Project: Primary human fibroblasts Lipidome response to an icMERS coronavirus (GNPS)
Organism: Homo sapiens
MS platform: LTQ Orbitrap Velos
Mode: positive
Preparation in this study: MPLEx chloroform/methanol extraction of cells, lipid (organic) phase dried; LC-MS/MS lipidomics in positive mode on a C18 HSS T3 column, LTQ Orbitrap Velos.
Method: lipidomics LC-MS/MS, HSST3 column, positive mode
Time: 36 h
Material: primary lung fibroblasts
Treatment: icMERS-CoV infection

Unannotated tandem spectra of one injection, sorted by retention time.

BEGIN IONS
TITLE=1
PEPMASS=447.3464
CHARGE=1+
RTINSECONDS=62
141.070 13
149.018 5
289.274 13
307.226 12
387.221 9
403.168 7
404.443 4
429.289 22
430.315 14
431.153 100
END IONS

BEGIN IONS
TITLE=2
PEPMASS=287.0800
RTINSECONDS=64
177.145 100
213.256 16
227.133 36
228.266 8
243.140 9
245.261 10
251.257 10
252.224 10
269.188 75
270.144 28
END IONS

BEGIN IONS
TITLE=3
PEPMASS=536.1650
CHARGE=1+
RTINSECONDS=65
149.044 49
167.055 15
221.084 10
223.063 10
281.051 59
299.061 100
341.017 9
344.975 20
359.028 15
415.035 46
END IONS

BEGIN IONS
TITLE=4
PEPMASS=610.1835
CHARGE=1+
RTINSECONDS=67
149.044 17
221.084 26
239.094 16
281.050 13
285.009 27
299.061 21
355.069 100
400.984 11
415.035 11
418.994 7
END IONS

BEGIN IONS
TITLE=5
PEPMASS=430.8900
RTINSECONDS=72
208.957 9
210.909 3
318.970 55
319.888 3
320.941 100
341.080 6
342.159 10
343.051 31
387.261 3
413.116 10
END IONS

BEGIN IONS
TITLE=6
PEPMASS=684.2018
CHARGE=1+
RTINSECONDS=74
149.044 28
221.084 33
225.042 28
239.094 22
285.009 21
299.061 18
341.017 46
355.069 61
359.028 100
429.088 33
END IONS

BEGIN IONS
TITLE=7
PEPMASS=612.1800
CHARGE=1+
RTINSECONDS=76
149.044 23
221.084 27
239.094 16
285.009 25
287.006 19
299.061 16
301.058 15
355.068 67
356.069 37
357.066 100
END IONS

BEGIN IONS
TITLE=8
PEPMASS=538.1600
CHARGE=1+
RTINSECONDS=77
149.044 78
167.055 23
281.050 56
282.050 23
283.048 58
299.061 88
300.062 39
301.058 100
346.973 28
417.033 80
END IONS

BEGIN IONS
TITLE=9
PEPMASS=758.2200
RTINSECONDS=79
149.044 47
221.083 33
225.042 25
281.050 56
299.061 100
341.017 33
355.069 45
359.028 64
415.035 63
429.088 36
END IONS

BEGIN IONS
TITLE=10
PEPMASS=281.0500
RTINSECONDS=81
95.085 3
123.079 3
193.121 2
212.935 2
221.115 2
245.156 3
254.941 4
263.126 3
263.160 4
281.050 100
END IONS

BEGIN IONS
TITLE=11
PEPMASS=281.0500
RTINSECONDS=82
123.128 9
193.186 8
207.210 7
221.122 9
222.121 5
223.202 8
237.140 7
245.270 15
262.272 6
263.172 100
END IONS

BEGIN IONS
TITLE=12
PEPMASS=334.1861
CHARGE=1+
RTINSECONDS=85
99.057 27
101.128 19
149.030 22
157.151 28
167.110 18
169.176 30
171.101 25
299.179 19
316.327 48
317.211 100
END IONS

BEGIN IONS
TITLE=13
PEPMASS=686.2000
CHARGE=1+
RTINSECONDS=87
149.044 47
225.042 44
341.017 41
343.015 49
355.068 52
357.066 58
359.027 81
360.028 44
361.025 100
431.086 46
END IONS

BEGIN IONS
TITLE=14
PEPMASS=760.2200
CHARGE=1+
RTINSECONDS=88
149.044 88
221.083 44
225.042 38
281.050 46
299.061 100
301.058 49
355.068 41
359.027 57
361.025 50
417.034 44
END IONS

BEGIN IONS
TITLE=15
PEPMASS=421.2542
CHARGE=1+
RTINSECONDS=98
337.023 9
361.048 25
362.142 9
363.217 28
376.325 14
377.075 37
378.081 12
386.253 15
403.206 100
404.112 48
END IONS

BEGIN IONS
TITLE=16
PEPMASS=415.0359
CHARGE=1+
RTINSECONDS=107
285.169 20
316.950 21
327.168 29
333.243 17
341.210 29
355.100 47
357.203 27
379.306 24
397.378 100
398.334 41
END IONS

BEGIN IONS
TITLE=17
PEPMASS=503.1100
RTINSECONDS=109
221.096 9
281.089 100
341.130 25
415.105 55
443.018 18
445.151 11
458.892 11
484.736 19
485.419 33
486.270 12
END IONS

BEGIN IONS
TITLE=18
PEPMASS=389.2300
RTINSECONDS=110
181.170 12
285.206 16
305.229 13
329.164 41
332.167 14
343.374 14
353.117 15
354.317 26
371.180 100
372.205 89
END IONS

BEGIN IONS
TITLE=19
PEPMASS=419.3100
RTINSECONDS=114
127.097 65
275.156 100
293.252 53
345.247 27
359.153 25
361.064 11
374.248 15
383.318 16
401.222 57
402.358 30
END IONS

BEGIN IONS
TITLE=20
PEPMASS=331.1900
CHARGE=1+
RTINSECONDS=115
177.042 13
191.161 9
207.139 12
253.076 100
255.133 38
271.184 30
285.270 17
287.170 20
296.201 13
313.214 80
END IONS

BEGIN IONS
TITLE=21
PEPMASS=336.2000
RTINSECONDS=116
123.055 11
169.052 13
201.096 12
276.817 32
291.208 13
292.152 14
295.161 11
301.217 30
318.150 85
319.076 100
END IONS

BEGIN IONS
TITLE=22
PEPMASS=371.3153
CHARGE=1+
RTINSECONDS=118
129.033 26
147.184 21
241.165 22
259.186 100
283.344 8
311.227 9
327.873 8
353.224 30
354.139 11
355.151 62
END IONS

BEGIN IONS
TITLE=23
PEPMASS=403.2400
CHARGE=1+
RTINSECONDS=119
315.139 12
319.086 11
341.007 11
343.087 33
344.983 9
359.007 13
367.179 20
385.221 100
386.244 50
387.113 10
END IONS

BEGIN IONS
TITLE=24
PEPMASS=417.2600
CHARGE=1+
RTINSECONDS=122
195.141 18
329.159 25
357.164 28
373.010 30
374.036 17
395.701 17
399.232 100
400.100 34
401.064 34
417.254 47
END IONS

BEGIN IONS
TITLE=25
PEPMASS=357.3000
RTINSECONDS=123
115.099 37
133.073 18
227.245 24
245.233 100
269.159 16
297.092 16
299.209 12
339.187 75
340.201 44
341.197 20
END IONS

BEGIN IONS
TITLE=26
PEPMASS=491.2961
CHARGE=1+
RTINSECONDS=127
361.333 18
399.360 22
401.441 15
403.317 34
431.143 27
433.308 38
447.196 53
461.012 14
473.189 100
474.183 29
END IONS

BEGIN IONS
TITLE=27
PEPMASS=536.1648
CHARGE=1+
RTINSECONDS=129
149.045 49
167.055 14
221.084 10
223.063 10
281.051 59
299.061 100
341.017 9
344.975 20
359.028 15
415.036 45
END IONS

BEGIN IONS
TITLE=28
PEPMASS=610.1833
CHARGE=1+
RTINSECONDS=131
149.044 16
221.084 24
239.094 15
281.050 12
285.009 26
299.061 20
355.069 100
400.984 9
415.035 10
418.994 7
END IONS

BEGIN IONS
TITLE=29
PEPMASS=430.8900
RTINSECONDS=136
208.958 8
210.949 5
318.967 52
320.918 100
341.041 3
342.086 9
343.117 29
371.188 4
413.033 16
414.095 3
END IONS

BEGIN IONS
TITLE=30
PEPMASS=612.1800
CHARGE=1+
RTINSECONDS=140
149.045 23
221.084 25
239.094 18
285.009 24
287.006 17
299.061 18
301.058 14
355.069 61
356.070 35
357.067 100
END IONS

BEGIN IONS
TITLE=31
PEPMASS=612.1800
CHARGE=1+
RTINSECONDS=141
221.109 5
268.882 3
281.099 3
355.083 57
356.048 42
357.063 100
357.928 3
373.163 6
579.135 10
595.241 6
END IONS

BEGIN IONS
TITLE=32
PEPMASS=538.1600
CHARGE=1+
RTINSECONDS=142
149.044 79
167.055 23
281.050 47
283.048 55
299.061 91
300.062 38
301.058 100
346.973 29
361.025 22
417.034 77
END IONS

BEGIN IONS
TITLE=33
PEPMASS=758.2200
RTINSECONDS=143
149.044 45
221.083 37
225.042 24
281.050 64
299.061 100
341.017 32
355.069 50
359.027 63
415.035 58
429.088 28
END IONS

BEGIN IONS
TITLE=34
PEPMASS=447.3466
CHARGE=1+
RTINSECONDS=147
141.156 16
149.033 3
289.060 16
307.173 4
349.065 8
389.214 4
412.132 4
429.255 18
430.157 23
431.143 100
END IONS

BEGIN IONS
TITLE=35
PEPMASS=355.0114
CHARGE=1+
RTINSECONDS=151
235.150 10
267.097 34
293.120 25
294.992 35
308.219 8
309.055 60
310.135 17
311.218 30
336.351 12
337.193 100
END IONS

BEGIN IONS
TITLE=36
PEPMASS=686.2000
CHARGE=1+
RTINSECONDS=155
149.045 51
221.084 54
341.017 44
343.014 54
355.069 60
357.067 68
359.028 91
360.027 51
361.025 100
431.086 54
END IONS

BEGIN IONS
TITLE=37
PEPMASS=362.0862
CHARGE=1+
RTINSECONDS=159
136.045 100
318.157 2
326.296 3
327.142 4
344.223 16
345.135 11
END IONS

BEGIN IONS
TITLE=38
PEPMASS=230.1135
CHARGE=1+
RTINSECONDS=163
132.034 7
172.136 11
174.144 3
180.227 3
184.188 9
194.234 4
195.160 3
198.136 6
212.151 100
213.131 34
END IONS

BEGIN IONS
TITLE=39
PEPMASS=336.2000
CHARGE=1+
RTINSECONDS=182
97.117 16
115.053 14
123.022 26
169.180 27
201.103 12
251.130 21
301.274 22
304.160 18
318.197 85
319.179 100
END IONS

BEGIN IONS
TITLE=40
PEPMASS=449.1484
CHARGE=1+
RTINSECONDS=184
195.098 26
203.065 100
285.069 42
285.106 74
335.145 22
337.023 30
361.197 33
367.187 26
389.192 34
393.086 58
END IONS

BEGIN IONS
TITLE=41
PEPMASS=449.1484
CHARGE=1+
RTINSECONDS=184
285.028 12
335.167 11
349.168 11
361.187 8
367.101 100
389.225 19
391.126 12
393.097 65
405.023 20
431.236 15
END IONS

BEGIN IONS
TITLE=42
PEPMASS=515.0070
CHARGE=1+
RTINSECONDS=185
104.992 36
186.995 100
268.998 60
END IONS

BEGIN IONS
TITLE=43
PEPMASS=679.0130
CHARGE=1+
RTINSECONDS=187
104.992 36
186.995 100
268.998 75
END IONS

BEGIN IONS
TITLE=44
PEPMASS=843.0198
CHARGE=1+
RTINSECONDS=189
515.085 22
597.132 6
677.503 2
679.076 100
761.085 41
END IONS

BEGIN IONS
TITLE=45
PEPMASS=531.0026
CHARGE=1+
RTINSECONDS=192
104.992 10
144.984 20
186.995 24
202.969 3
203.064 3
226.987 100
241.002 2
268.998 25
END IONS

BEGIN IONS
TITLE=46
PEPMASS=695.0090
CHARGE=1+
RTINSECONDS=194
531.094 20
613.074 16
635.482 16
637.188 36
651.033 100
673.090 13
677.580 60
678.595 22
685.929 18
686.671 28
END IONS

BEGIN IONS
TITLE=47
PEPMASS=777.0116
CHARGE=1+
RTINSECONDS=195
397.214 42
399.347 49
459.289 50
645.405 59
701.700 48
733.323 74
745.480 49
758.429 100
759.488 84
762.214 50
END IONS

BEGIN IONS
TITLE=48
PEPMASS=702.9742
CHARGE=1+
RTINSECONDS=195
493.236 35
641.379 42
642.426 43
658.922 100
665.449 44
684.688 47
685.597 49
686.388 93
694.035 63
694.822 56
END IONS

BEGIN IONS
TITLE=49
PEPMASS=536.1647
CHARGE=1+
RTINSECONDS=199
149.045 53
167.055 15
221.084 11
223.063 10
281.051 60
299.061 100
341.017 9
344.976 20
359.028 16
415.036 48
END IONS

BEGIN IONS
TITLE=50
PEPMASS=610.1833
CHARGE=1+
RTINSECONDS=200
149.044 16
221.084 24
239.094 16
281.050 12
285.009 27
299.061 22
355.069 100
400.984 11
415.035 11
418.994 8
END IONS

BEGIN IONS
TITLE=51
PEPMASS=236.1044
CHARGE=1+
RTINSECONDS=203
97.091 8
159.109 3
178.072 4
178.993 3
218.172 12
219.117 100
END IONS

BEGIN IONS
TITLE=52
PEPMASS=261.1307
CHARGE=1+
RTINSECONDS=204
149.192 12
158.109 11
161.137 6
170.127 8
176.138 8
205.251 11
233.182 15
242.148 7
243.204 100
244.181 17
END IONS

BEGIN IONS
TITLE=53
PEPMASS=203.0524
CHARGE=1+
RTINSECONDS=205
102.105 11
111.144 18
128.145 8
147.042 26
154.145 19
161.153 100
175.191 27
184.123 11
186.124 60
195.072 10
END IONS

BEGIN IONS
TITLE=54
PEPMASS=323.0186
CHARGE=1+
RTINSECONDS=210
119.134 11
161.148 12
209.082 11
211.047 14
263.108 26
265.225 23
281.291 17
287.354 12
291.222 19
305.319 100
END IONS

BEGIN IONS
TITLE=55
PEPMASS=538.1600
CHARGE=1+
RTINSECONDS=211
149.044 76
151.041 22
167.055 24
281.050 51
283.048 52
299.061 84
300.061 41
301.058 100
346.973 25
417.034 80
END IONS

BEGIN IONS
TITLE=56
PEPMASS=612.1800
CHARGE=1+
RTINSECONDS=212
149.045 66
221.084 54
239.094 39
285.009 82
287.006 71
299.061 40
301.058 33
355.069 61
356.070 42
357.067 100
END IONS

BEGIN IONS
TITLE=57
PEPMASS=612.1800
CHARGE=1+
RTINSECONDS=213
220.994 5
223.113 4
282.977 4
355.064 58
356.077 34
357.051 100
371.150 3
373.113 6
579.183 12
595.110 6
END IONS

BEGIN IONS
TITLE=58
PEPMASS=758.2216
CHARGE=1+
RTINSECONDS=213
149.044 63
221.084 35
225.042 34
239.094 20
281.051 58
299.061 100
341.017 35
355.069 38
359.027 76
415.035 62
END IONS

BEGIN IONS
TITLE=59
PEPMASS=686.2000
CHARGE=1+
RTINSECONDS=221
100.112 72
149.044 73
215.127 45
221.084 44
225.042 53
341.017 46
343.015 41
359.028 86
360.028 44
361.025 100
END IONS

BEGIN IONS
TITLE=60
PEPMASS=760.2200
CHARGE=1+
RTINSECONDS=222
149.044 87
173.165 36
221.084 38
281.051 58
299.061 100
300.061 37
301.058 51
359.027 49
361.024 48
417.035 45
END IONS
